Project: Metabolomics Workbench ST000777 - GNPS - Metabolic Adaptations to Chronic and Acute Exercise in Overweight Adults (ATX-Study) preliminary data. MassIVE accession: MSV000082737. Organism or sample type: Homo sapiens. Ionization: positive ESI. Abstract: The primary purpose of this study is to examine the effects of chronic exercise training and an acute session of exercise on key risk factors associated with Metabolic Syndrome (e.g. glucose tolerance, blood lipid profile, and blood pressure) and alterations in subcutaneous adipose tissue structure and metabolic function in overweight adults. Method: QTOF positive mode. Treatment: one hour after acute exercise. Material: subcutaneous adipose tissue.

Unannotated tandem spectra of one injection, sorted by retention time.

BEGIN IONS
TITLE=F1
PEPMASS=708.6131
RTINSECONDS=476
83.0858 2
100.1125 17
114.0678 1
310.1702 5
334.1650 2
336.1832 22
384.2030 3
392.2023 2
427.2809 3
428.2778 1
430.2985 1
598.4819 4
620.4820 3
648.4500 53
663.4617 3
691.4731 2
708.6104 100
END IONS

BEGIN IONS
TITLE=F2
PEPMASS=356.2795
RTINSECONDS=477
73.0323 13
77.0427 7
121.0623 17
133.0861 20
165.0922 27
177.1098 4
205.0685 2
205.1048 7
227.1269 100
239.1415 5
283.1763 82
311.1734 61
339.2468 6
339.2598 4
356.2798 69
END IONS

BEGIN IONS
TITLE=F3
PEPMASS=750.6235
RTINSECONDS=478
88.1131 52
313.2786 4
361.2757 10
451.3311 8
451.3552 7
453.3468 10
453.3608 23
477.3632 57
479.3720 15
523.4834 4
575.4684 4
575.5001 38
589.5043 2
609.5530 4
609.5714 8
715.4857 3
715.5989 3
733.3761 4
733.5959 6
750.6189 100
END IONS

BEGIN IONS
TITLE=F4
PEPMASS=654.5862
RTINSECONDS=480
59.0629 3
264.2417 4
354.2718 4
355.2834 35
356.2863 50
357.2894 34
380.2880 12
381.2985 12
382.3050 14
383.3042 10
407.3159 19
408.3203 64
409.3222 59
410.3418 7
411.3393 6
435.3398 4
436.3497 10
437.3504 16
465.3888 5
492.4141 5
493.4172 7
520.4454 8
521.4427 16
547.4684 8
548.4770 23
549.4761 100
577.5093 10
637.5217 3
END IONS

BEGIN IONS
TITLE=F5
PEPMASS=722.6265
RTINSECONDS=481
88.0779 1
88.1137 37
100.1129 1
102.1293 2
319.1767 1
321.2104 3
339.2821 1
491.4137 3
519.4442 3
547.4667 1
575.5026 3
581.5692 1
603.5305 2
607.5422 1
662.4869 2
705.5577 1
720.3271 1
722.6256 100
END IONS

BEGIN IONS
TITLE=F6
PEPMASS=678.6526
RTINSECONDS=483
135.1183 2
237.2214 2
245.2282 2
261.2216 3
263.2354 6
379.2855 10
381.3002 100
383.3153 10
405.3009 8
407.3153 74
409.3321 3
433.3286 2
435.3454 13
461.3595 4
463.3785 14
489.3939 36
491.4084 38
517.4238 11
545.4554 16
573.4852 77
579.5903 2
601.5209 4
643.5259 4
661.5413 19
678.6509 7
END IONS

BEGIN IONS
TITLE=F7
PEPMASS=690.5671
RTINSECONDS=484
89.0625 1
163.1532 1
233.2260 2
283.0368 2
342.3113 2
346.0230 1
360.0699 1
365.2696 3
393.3079 5
395.3084 8
395.3234 6
399.3222 3
405.2893 1
405.3040 3
405.3164 4
407.3147 13
409.3147 3
409.3376 1
489.3863 10
575.5162 2
585.4841 13
603.3457 2
630.4617 3
673.4587 2
673.4880 8
673.5476 8
673.5887 3
690.5635 100
END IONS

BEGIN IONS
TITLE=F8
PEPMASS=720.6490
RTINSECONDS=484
59.0634 4
83.0852 2
100.1130 22
184.0759 2
262.2518 2
319.1931 4
320.1968 3
321.2088 12
322.2133 8
375.2236 2
579.5343 73
603.5894 5
605.5538 2
621.6009 2
659.4954 2
660.4946 29
720.6441 100
END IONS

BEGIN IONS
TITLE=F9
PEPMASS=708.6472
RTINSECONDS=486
88.0782 2
88.1142 37
100.1132 4
262.2465 1
321.2071 2
322.2185 2
336.1813 1
377.2361 1
495.2556 6
551.3236 3
603.6053 2
607.3723 2
607.3955 4
620.4677 2
648.4965 2
663.4419 5
663.4724 4
691.5526 1
706.4172 1
708.6425 100
END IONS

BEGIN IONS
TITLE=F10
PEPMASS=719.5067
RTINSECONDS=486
59.0641 15
184.0774 3
262.2551 2
319.1937 27
321.2081 20
323.2231 4
343.2017 1
375.2172 7
375.2299 3
377.2346 3
513.4017 2
584.5674 1
599.4603 4
602.5844 8
602.6102 1
603.4624 2
604.5369 1
620.6029 3
659.4968 46
717.2850 1
719.5141 100
END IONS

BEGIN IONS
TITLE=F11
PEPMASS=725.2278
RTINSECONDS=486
59.0649 5
413.2553 2
643.5375 100
663.5045 12
665.5211 12
725.2382 50
END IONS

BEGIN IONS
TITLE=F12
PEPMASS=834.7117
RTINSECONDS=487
88.0798 1
88.1136 8
184.0698 1
184.0774 5
501.4016 1
519.4171 1
535.3946 1
535.4128 2
545.4613 1
561.4076 4
561.4297 1
577.5109 1
577.5310 4
591.5376 1
636.4641 1
651.5169 1
774.4761 2
775.5594 1
775.5881 1
799.6506 10
834.7059 100
END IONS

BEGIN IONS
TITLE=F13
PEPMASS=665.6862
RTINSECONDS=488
337.2755 19
338.2773 18
339.2910 9
340.2936 12
365.3064 8
366.3100 9
367.3210 18
368.3237 24
630.5526 100
648.5620 26
665.6906 3
END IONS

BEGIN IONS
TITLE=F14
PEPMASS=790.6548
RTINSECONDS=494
102.1315 3
121.1058 3
184.0722 39
185.0790 5
352.2894 3
491.3708 35
493.3846 36
493.4139 3
495.3940 3
517.3858 48
575.5134 17
601.5146 32
601.5508 6
605.5494 100
773.6060 6
773.6386 8
END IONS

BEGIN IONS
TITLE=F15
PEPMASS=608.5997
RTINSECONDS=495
88.1153 6
236.2357 49
250.2482 11
254.2927 17
335.2471 6
337.2705 95
354.3724 6
590.5747 100
590.5967 31
END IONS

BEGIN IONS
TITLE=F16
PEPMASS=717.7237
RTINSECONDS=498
59.0639 6
88.1139 6
162.1381 4
184.0723 100
635.5108 48
657.4982 9
659.5120 9
673.4748 5
673.5004 17
717.7192 15
END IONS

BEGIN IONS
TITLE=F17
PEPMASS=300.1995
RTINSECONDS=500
88.1136 2
89.0619 30
133.0875 28
283.1791 100
END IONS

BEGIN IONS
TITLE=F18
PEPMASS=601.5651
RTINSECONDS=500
123.1166 1
528.4763 19
601.5653 100
END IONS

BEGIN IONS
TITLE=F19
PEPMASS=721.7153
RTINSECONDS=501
59.0630 58
88.1137 10
262.2563 5
321.2083 25
328.2897 4
579.5345 7
580.5399 100
604.5907 5
616.6005 15
620.5342 7
661.5052 54
704.5772 16
721.7210 71
END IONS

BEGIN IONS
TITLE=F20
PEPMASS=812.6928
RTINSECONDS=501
100.1143 15
184.0764 18
264.2714 22
453.3433 5
479.3716 10
495.3917 4
575.4829 5
577.5068 6
586.4567 5
602.6279 5
612.4767 5
614.6268 25
627.5237 11
627.5430 16
632.6347 33
794.6455 12
794.6917 100
810.0507 7
END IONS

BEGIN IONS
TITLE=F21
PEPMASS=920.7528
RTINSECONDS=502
263.2411 1
277.2117 1
277.2244 1
293.2119 1
311.2546 1
337.2766 1
489.3581 2
505.3890 1
575.4749 1
575.5081 10
587.4714 5
589.4739 2
613.4813 3
615.4941 4
621.4708 1
629.4682 1
629.5056 2
647.4864 1
745.5955 9
779.6095 2
785.6230 2
835.6540 3
838.6981 13
860.6077 1
869.6717 1
869.7256 4
885.7144 5
920.7504 100
END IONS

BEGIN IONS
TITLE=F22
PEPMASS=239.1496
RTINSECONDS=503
84.0801 29
105.0338 33
155.0458 100
155.0915 27
163.0696 82
163.0813 14
169.0955 70
197.0935 75
END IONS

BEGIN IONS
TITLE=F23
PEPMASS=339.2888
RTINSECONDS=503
57.0727 1
59.0623 1
69.0704 4
83.0892 4
88.1194 2
98.9739 5
102.1247 1
121.0983 3
149.1383 2
158.9964 9
159.0315 5
219.0159 1
219.0566 6
219.1012 3
256.1245 3
256.9718 1
339.2895 100
END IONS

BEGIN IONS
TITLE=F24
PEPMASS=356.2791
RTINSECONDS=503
73.0258 6
73.0314 14
89.0586 13
89.0627 3
121.0665 9
133.0848 20
165.0836 4
205.1088 2
227.1309 100
239.1643 7
253.1459 5
283.1773 52
311.1635 6
311.1770 45
338.1842 12
339.2509 13
356.2823 38
END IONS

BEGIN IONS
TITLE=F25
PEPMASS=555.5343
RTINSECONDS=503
57.0338 3
127.1488 5
285.2368 24
313.2696 29
537.5208 100
537.5529 35
555.5261 60
END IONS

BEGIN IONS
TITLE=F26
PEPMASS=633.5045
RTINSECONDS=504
545.4500 2
633.5096 100
END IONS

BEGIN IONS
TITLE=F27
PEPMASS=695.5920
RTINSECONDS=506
59.0626 15
253.2560 2
579.5372 5
580.5402 94
695.5905 100
END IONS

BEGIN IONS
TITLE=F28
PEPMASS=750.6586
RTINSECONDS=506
88.1136 48
491.4096 1
519.4397 7
547.4741 3
575.5045 2
750.6580 100
END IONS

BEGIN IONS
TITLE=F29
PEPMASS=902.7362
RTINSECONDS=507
88.1142 3
184.0745 8
293.2105 3
491.3674 2
573.4673 4
575.4958 9
575.5235 4
577.5113 9
587.4752 3
601.5258 3
603.4483 6
603.5250 3
603.5480 3
604.4634 2
605.4742 7
613.4681 2
628.4849 2
629.4442 2
629.4767 6
631.5009 5
801.6825 2
815.6977 53
842.5604 4
867.6894 9
867.7219 6
885.3721 4
885.7265 7
902.7485 100
END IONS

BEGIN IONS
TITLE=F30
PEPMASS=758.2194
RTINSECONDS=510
147.0638 3
184.0735 3
207.0305 2
221.0816 4
267.0003 1
281.0507 17
295.1057 1
324.9907 1
326.9663 3
341.0164 9
355.0675 4
408.3213 1
409.3299 1
415.0325 5
429.0875 8
503.1073 12
741.5861 1
758.2183 100
END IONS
